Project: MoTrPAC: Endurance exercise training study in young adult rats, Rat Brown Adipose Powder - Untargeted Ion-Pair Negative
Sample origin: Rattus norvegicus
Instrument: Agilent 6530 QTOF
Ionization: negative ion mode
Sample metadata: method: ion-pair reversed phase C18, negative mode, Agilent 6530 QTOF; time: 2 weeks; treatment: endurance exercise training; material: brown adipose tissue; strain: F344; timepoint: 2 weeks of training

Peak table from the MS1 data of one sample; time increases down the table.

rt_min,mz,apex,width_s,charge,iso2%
14.47,976.942,8.7e3,9,-,-
14.47,787.219,8.6e3,6,-,-
14.47,617.272,7.1e3,5,1,23
14.47,872.194,7.0e3,8,1,-
14.47,702.246,7.0e3,6,1,-
14.47,354.211,6.9e3,7,-,-
14.47,1146.886,5.7e3,10,-,-
14.47,957.167,4.7e3,8,-,-
14.47,1042.142,4.5e3,6,1,32
14.47,132.919,4.2e3,37,-,-
14.47,1058.005,3.3e3,35,-,-
14.47,1068.006,3.1e3,35,-,-
14.47,995.997,2.8e3,16,-,-
14.47,584.282,2.4e3,4,-,-
14.47,796.493,2.4e3,5,-,-
14.47,365.220,2.4e3,4,-,-
14.47,990.993,2.3e3,5,-,-
14.49,389.293,6.7e3,30,-,-
14.49,1127.115,5.3e3,6,1,34
14.49,1124.005,3.6e3,31,-,-
14.49,1063.997,2.9e3,14,-,-
14.49,967.999,2.7e3,28,-,-
14.49,987.996,2.6e3,30,-,-
14.49,949.994,2.3e3,31,-,-
14.50,794.922,5.0e3,5,-,-
14.50,472.321,3.6e3,5,-,-
14.50,1090.010,3.5e3,35,-,-
14.50,1186.012,3.3e3,35,-,-
14.50,1126.010,3.2e3,30,-,-
14.50,1078.004,3.0e3,36,-,-
14.50,1190.011,2.7e3,12,-,-
14.52,1037.993,4.5e3,13,-,-
14.52,1132.004,3.2e3,14,-,-
14.52,1017.998,2.5e3,12,-,-
14.54,1044.295,9.9e3,7,1,19
14.54,388.231,7.5e3,4,-,-
14.54,280.151,5.8e3,21,-,-
14.54,291.186,4.9e3,4,-,-
14.54,1152.002,3.3e3,18,-,-
14.54,1122.002,3.3e3,15,-,-
14.54,1122.981,3.2e3,18,-,-
14.54,993.993,2.8e3,10,-,-
14.54,1043.994,2.7e3,10,-,-
14.54,951.998,2.4e3,31,-,-
14.54,556.261,2.4e3,30,-,-
14.55,564.294,9.8e3,5,1,-
14.55,496.293,5.4e3,22,-,-
14.55,489.350,4.4e3,15,1,-
14.55,498.324,4.3e3,6,-,-
14.55,1066.275,3.4e3,6,1,-
14.55,1013.999,3.1e3,34,-,-
14.55,501.301,2.9e3,4,-,-
14.55,1051.996,2.8e3,11,-,-
14.55,295.218,2.6e3,5,-,-
14.55,954.000,2.4e3,12,1,-
14.55,709.252,2.2e3,4,-,-
14.57,611.361,5.8e3,9,1,-
14.57,581.313,3.6e3,5,1,-
14.57,283.253,2.6e3,15,-,-
14.57,1088.987,2.2e3,7,-,-
14.59,853.185,1.1e4,5,1,-
14.59,938.159,7.7e3,4,-,-
14.59,685.251,6.3e3,7,-,-
14.59,1023.133,5.6e3,5,1,-
14.59,1108.105,4.0e3,5,1,-
14.59,974.259,3.7e3,8,1,-
14.59,977.993,2.3e3,9,1,-
14.59,984.977,2.2e3,8,-,-
14.60,283.229,4.0e3,6,-,-
14.60,592.308,3.8e3,5,-,-
14.60,1017.382,3.8e3,4,-,-
14.60,906.987,2.6e3,10,-,-
14.62,821.011,1.1e4,7,-,-
14.62,505.330,9.7e3,5,1,-
14.62,995.403,6.8e3,5,1,-
14.62,518.254,5.9e3,4,-,-
14.62,737.415,4.4e3,6,1,-
14.62,527.310,2.7e3,6,-,-
14.64,227.195,8.0e3,5,-,-
14.64,543.353,7.3e3,5,1,-
14.64,985.210,7.0e3,6,1,-
14.64,745.447,6.6e3,4,1,-
14.64,754.501,4.7e3,5,-,-
14.64,844.925,4.1e3,5,-,-
14.64,1155.159,3.9e3,6,1,-
14.64,767.429,3.3e3,4,-,-
14.64,374.154,3.0e3,6,-,-
14.64,602.317,2.8e3,5,-,-
14.64,570.312,2.6e3,22,-,-
14.64,937.380,2.4e3,4,-,-
14.65,815.260,1.2e4,5,1,-
14.65,730.285,1.2e4,5,-,-
14.65,808.570,9.6e3,18,1,-
14.65,646.313,9.4e3,5,1,-
14.65,293.172,3.9e3,5,-,-
14.65,825.537,3.8e3,5,1,-
14.65,1071.188,3.4e3,5,-,-
14.65,979.461,3.1e3,4,-,-
14.65,483.112,3.0e3,6,-,-
14.65,554.440,2.8e3,4,-,-
14.65,568.089,2.4e3,6,-,-
14.67,905.985,7.3e3,10,-,-
14.67,1075.955,3.5e3,7,-,-
14.67,730.598,3.1e3,13,-,-
14.70,1022.295,2.2e3,6,-,-
14.72,529.289,8.1e3,5,-,-
14.72,555.344,7.7e3,5,-,-
14.72,561.357,3.5e3,21,-,-
14.72,494.331,2.9e3,22,-,-
14.72,565.332,2.6e3,13,-,-
14.72,603.306,2.5e3,7,-,-
14.72,907.013,2.3e3,6,-,-
14.73,643.289,1.0e4,6,-,-
14.73,540.316,9.0e3,6,1,-
14.73,567.353,8.0e3,6,1,-
14.73,931.462,5.5e3,6,-,-
14.73,579.306,4.8e3,7,-,-
14.73,953.447,4.6e3,6,1,-
14.73,474.262,3.8e3,6,1,-
14.73,474.343,3.4e3,6,-,-
14.73,382.130,2.8e3,10,-,-
14.73,115.918,2.6e3,54,-,-
14.78,874.221,1.2e4,6,-,-
14.78,959.199,8.4e3,6,-,-
14.78,1044.176,6.1e3,6,-,-
14.78,486.876,5.9e3,10,-,-
14.78,571.853,5.7e3,9,-,-
14.78,701.292,5.0e3,6,-,-
14.78,741.808,5.0e3,8,-,-
14.78,826.788,3.5e3,7,-,-
14.78,996.741,2.3e3,6,-,-
14.78,1038.019,2.3e3,8,-,-
14.80,401.899,5.8e3,9,-,-
14.80,656.831,5.6e3,10,-,-
14.80,434.237,3.8e3,4,-,-
14.80,766.246,3.0e3,4,-,-
14.80,911.762,2.8e3,9,-,-
14.80,677.290,2.8e3,4,-,-
14.80,485.281,2.3e3,6,-,-
14.82,544.276,1.0e4,6,1,16
14.82,557.427,6.3e3,7,1,-
14.82,489.365,3.7e3,12,-,-
14.82,570.284,3.5e3,6,-,-
14.82,132.924,3.5e3,18,-,-
14.82,829.294,3.4e3,8,1,-
14.82,654.304,2.5e3,10,-,-
14.82,637.358,2.4e3,11,-,-
14.83,609.255,9.9e3,4,-,-
14.83,410.236,9.2e3,5,1,-
14.83,750.072,9.1e3,11,1,-
14.83,835.049,5.8e3,12,-,-
14.83,850.468,5.0e3,3,-,-
14.83,770.249,3.5e3,6,-,-
14.83,622.303,2.9e3,9,-,-
14.83,570.330,2.9e3,11,-,-
14.83,554.303,2.6e3,16,-,-
14.83,337.187,2.5e3,5,-,-
14.83,1090.006,2.4e3,6,-,-
14.85,665.094,1.1e4,12,1,-
14.85,685.274,7.6e3,5,1,-
14.85,775.276,5.6e3,4,-,-
14.85,755.211,5.5e3,6,-,-
14.85,848.452,5.4e3,5,1,-
14.85,758.335,5.0e3,9,-,-
14.85,840.187,4.5e3,5,-,-
14.85,843.312,4.4e3,10,-,-
14.85,674.361,3.8e3,10,-,-
14.85,231.943,3.2e3,16,-,-
14.85,535.240,3.0e3,5,-,-
14.85,870.528,2.7e3,4,-,-
14.85,659.343,2.5e3,16,-,-
14.85,1018.407,2.2e3,4,1,-
14.87,826.469,1.0e4,5,1,-
14.87,592.252,1.0e4,5,1,-
14.87,976.305,9.7e3,7,1,17
14.87,651.376,9.2e3,10,1,20
14.87,653.300,8.9e3,8,-,-
14.87,407.188,7.7e3,11,-,-
14.87,645.307,6.7e3,5,1,-
14.87,557.385,6.4e3,5,1,-
14.87,552.331,6.2e3,8,1,-
14.87,378.157,4.0e3,4,-,-
14.87,833.466,3.9e3,4,-,-
14.87,592.302,3.9e3,5,-,-
14.87,295.227,3.9e3,5,-,-
14.87,933.429,3.6e3,5,-,-
14.87,691.302,3.5e3,5,-,-
14.87,677.230,3.2e3,9,-,-
14.87,928.290,3.0e3,10,1,-
14.87,671.237,2.8e3,4,-,-
14.87,669.297,2.7e3,6,-,-
14.87,335.190,2.5e3,4,-,-
14.87,1038.473,2.5e3,5,-,-
14.87,497.315,2.4e3,19,-,-
14.87,225.186,2.3e3,6,-,-
14.88,1014.472,3.3e3,5,1,-
14.88,824.451,2.6e3,4,-,-
14.88,595.344,2.5e3,4,-,-
14.88,998.286,2.4e3,7,1,-
14.88,100.934,2.3e3,16,-,-
14.88,297.244,2.3e3,9,-,-
14.90,751.276,1.1e4,5,-,-
14.90,561.256,9.7e3,5,1,-
14.90,531.348,9.6e3,5,-,-
14.90,836.254,9.2e3,5,-,-
14.90,929.494,7.3e3,5,1,21
14.90,568.312,5.5e3,6,-,-
14.90,921.230,5.5e3,4,-,-
14.90,566.330,4.8e3,6,-,-
14.90,802.471,4.2e3,5,1,-
14.90,1100.650,3.9e3,4,-,-
14.90,816.187,3.2e3,4,-,-
14.90,588.315,3.1e3,6,-,-
14.90,1099.448,2.8e3,4,-,-
14.90,399.322,2.5e3,22,-,-
14.90,402.261,2.5e3,9,-,-
14.92,367.216,1.0e4,5,-,-
14.92,673.358,7.8e3,11,-,-
14.92,835.513,5.1e3,4,-,-
14.92,920.025,4.1e3,11,-,-
14.92,581.120,4.0e3,12,-,-
14.92,852.584,2.8e3,9,-,-
14.92,1013.266,2.4e3,9,-,-
14.92,1098.244,2.2e3,9,-,-
14.93,972.370,1.2e4,6,1,-
14.93,850.469,8.5e3,5,1,-
14.93,303.233,7.4e3,6,-,-
14.93,594.303,6.8e3,5,-,-
14.93,892.518,6.4e3,5,-,-
14.93,694.233,5.8e3,5,-,-
14.93,714.298,5.7e3,5,1,-
14.93,1026.321,4.3e3,7,1,-
14.93,435.211,4.3e3,5,-,-
14.93,436.252,3.7e3,5,-,-
14.93,872.452,3.7e3,6,-,-
14.93,944.943,3.2e3,6,-,-
14.93,706.283,3.0e3,6,-,-
14.93,799.278,2.9e3,5,-,-
14.93,506.348,2.7e3,6,-,-
14.93,844.316,2.5e3,9,-,-
14.93,864.188,2.4e3,10,-,-
14.93,833.495,2.4e3,5,-,-
14.95,812.455,3.5e3,7,-,-
14.97,279.233,1.1e4,6,1,-
14.97,482.348,5.9e3,4,1,-
14.97,953.493,5.2e3,7,1,-
14.97,1002.321,5.1e3,8,-,-
14.97,986.606,4.8e3,5,-,-
14.97,811.514,4.5e3,5,-,-
14.97,740.256,3.7e3,5,-,-
14.97,485.325,3.1e3,6,-,-
14.97,557.297,2.9e3,6,-,-
14.97,1123.449,2.3e3,9,-,-
14.98,670.234,1.1e4,5,-,-
14.98,775.276,1.1e4,6,1,-
14.98,1148.652,9.4e3,6,1,29
14.98,687.324,7.9e3,5,1,-
14.98,411.243,7.8e3,6,1,-
14.98,755.211,7.2e3,5,-,-
14.98,945.231,7.0e3,6,1,-
14.98,684.350,6.4e3,4,-,-
14.98,1128.587,6.2e3,5,-,-
14.98,631.334,5.3e3,8,-,-
14.98,840.188,4.9e3,5,-,-
14.98,628.357,4.3e3,7,-,-
14.98,1030.208,4.3e3,6,-,-
14.98,527.297,3.9e3,6,-,-
14.98,689.311,2.9e3,6,-,-
14.98,1092.650,2.8e3,6,-,-
14.98,925.167,2.6e3,9,-,-
14.98,446.290,2.4e3,5,-,-
15.00,1114.623,5.9e3,4,-,-
15.00,455.269,4.9e3,4,1,-
15.00,653.292,4.1e3,5,-,-
15.00,826.223,3.9e3,5,1,-
15.00,911.201,2.4e3,5,-,-
15.00,854.501,2.2e3,8,-,-
15.00,742.249,2.2e3,4,-,-
15.02,1019.611,1.2e4,4,1,15
15.02,557.363,1.0e4,5,1,-
15.02,655.422,1.0e4,6,1,-
15.02,543.309,7.3e3,6,-,-
15.02,1090.621,6.4e3,5,-,-
15.02,540.330,4.9e3,5,1,-
15.02,1104.589,4.5e3,4,1,-
15.02,620.359,3.6e3,5,-,-
15.02,522.295,3.2e3,8,1,-
15.02,1175.600,3.1e3,4,-,-
15.02,499.295,2.9e3,4,-,-
15.02,1189.568,2.3e3,4,-,-
15.03,660.350,9.4e3,5,1,-
15.03,646.234,6.8e3,6,1,-
15.03,1080.589,5.9e3,4,1,-
15.03,558.288,5.6e3,5,-,-
15.03,731.210,4.3e3,6,1,-
15.03,504.309,3.5e3,6,-,-
15.03,1097.677,3.5e3,4,-,-
15.03,830.502,3.4e3,6,1,-
15.03,1165.568,3.1e3,4,-,-
15.03,1074.318,2.4e3,11,1,-
15.03,816.190,2.3e3,6,-,-
15.05,921.231,1.1e4,7,1,14
15.05,663.325,1.0e4,5,1,-
15.05,1006.208,8.0e3,6,1,-
15.05,271.228,4.6e3,5,-,-
15.05,1176.162,3.2e3,8,1,-
15.07,349.206,9.0e3,4,-,-
15.07,858.532,8.4e3,6,1,-
15.07,1091.186,5.3e3,6,1,-
15.07,496.264,5.2e3,4,-,-
15.07,447.215,4.1e3,5,-,-
15.07,502.294,3.6e3,5,-,-
15.07,943.511,2.8e3,5,1,-
15.08,424.178,1.2e4,12,-,-
15.08,1050.320,9.3e3,7,1,-
15.08,433.237,6.7e3,5,1,-
15.08,544.283,4.3e3,54,-,-
15.08,496.233,3.7e3,7,-,-
15.08,608.343,3.4e3,6,-,-
15.08,1072.303,2.3e3,6,1,-
15.10,767.260,7.0e3,5,1,-
15.10,509.155,6.0e3,11,1,-
15.10,568.252,5.1e3,4,-,-
15.10,251.202,5.1e3,5,-,-
15.10,852.236,4.3e3,4,-,-
15.10,679.307,3.3e3,4,-,-
15.10,937.216,2.8e3,5,-,-
15.10,653.229,2.4e3,4,-,-
15.12,307.195,1.0e4,4,-,-
15.12,647.321,6.6e3,5,-,-
15.12,628.362,5.4e3,5,1,15
15.12,611.272,4.3e3,6,-,-
15.12,648.336,3.0e3,7,-,-
15.12,696.250,2.3e3,6,-,-
15.13,452.279,1.0e4,6,-,-
15.13,1052.652,4.7e3,5,1,-
15.13,680.363,4.5e3,6,1,-
15.13,636.352,3.7e3,6,1,-
15.13,834.533,3.6e3,6,1,-
15.13,1076.654,2.9e3,6,1,-
15.13,765.468,2.6e3,5,1,-
15.13,765.339,2.6e3,6,1,-
15.13,1161.630,2.3e3,4,1,-
15.13,569.321,2.3e3,10,-,-
15.15,897.231,1.0e4,6,-,-
15.15,982.209,8.1e3,6,1,-
15.15,573.423,5.8e3,6,1,-
15.15,1067.185,5.5e3,6,1,-
15.15,1152.163,4.3e3,6,1,-
15.15,1137.631,3.0e3,4,-,-
15.15,592.327,2.9e3,8,-,-
15.15,368.241,2.2e3,11,-,-
15.17,473.233,3.9e3,5,-,-
15.17,316.921,3.5e3,14,-,-
15.17,367.232,3.5e3,13,-,-
15.17,457.401,3.1e3,4,-,-
15.17,607.263,2.7e3,6,-,-
15.18,381.232,1.1e4,6,-,-
15.18,594.268,8.1e3,5,1,-
15.18,486.877,7.5e3,12,-,-
15.18,656.832,7.2e3,12,-,-
15.18,741.809,6.8e3,12,-,-
15.18,679.111,5.4e3,11,1,-
15.18,826.787,5.3e3,12,-,-
15.18,679.248,4.4e3,5,-,-
15.18,297.245,4.1e3,6,-,-
15.18,656.367,4.1e3,5,1,-
15.18,764.088,3.5e3,11,-,-
15.18,996.743,3.3e3,10,-,-
15.18,849.063,3.2e3,10,1,-
15.18,764.225,3.0e3,5,-,-
15.18,574.335,2.9e3,5,-,-
15.18,425.181,2.8e3,12,-,-
15.18,1081.719,2.8e3,10,-,-
15.18,593.366,2.7e3,10,-,-
15.18,1019.021,2.6e3,4,-,-
15.18,1003.326,2.5e3,8,1,-
15.18,1166.696,2.4e3,8,-,-
15.18,934.043,2.3e3,10,-,-
15.20,438.269,1.1e4,5,1,-
15.20,571.855,8.2e3,11,-,-
15.20,401.899,6.8e3,13,-,-
15.20,594.133,5.6e3,12,1,-
15.20,911.765,5.1e3,10,-,-
15.22,549.321,5.9e3,6,1,14
15.22,502.295,5.0e3,6,1,-
15.22,231.944,3.7e3,14,-,-
15.22,923.654,3.2e3,4,-,-
15.23,563.273,9.4e3,5,-,-
15.23,716.257,9.0e3,6,1,-
15.23,425.258,7.9e3,5,1,-
15.23,801.235,7.9e3,5,1,-
15.23,458.350,7.8e3,5,1,-
15.23,886.213,7.3e3,5,1,-
15.23,604.362,6.9e3,6,-,-
15.23,971.191,6.2e3,5,-,-
15.23,461.323,5.3e3,6,1,23
15.23,648.250,5.2e3,4,1,-
15.23,1056.167,4.4e3,5,-,-
15.23,733.228,3.9e3,4,-,-
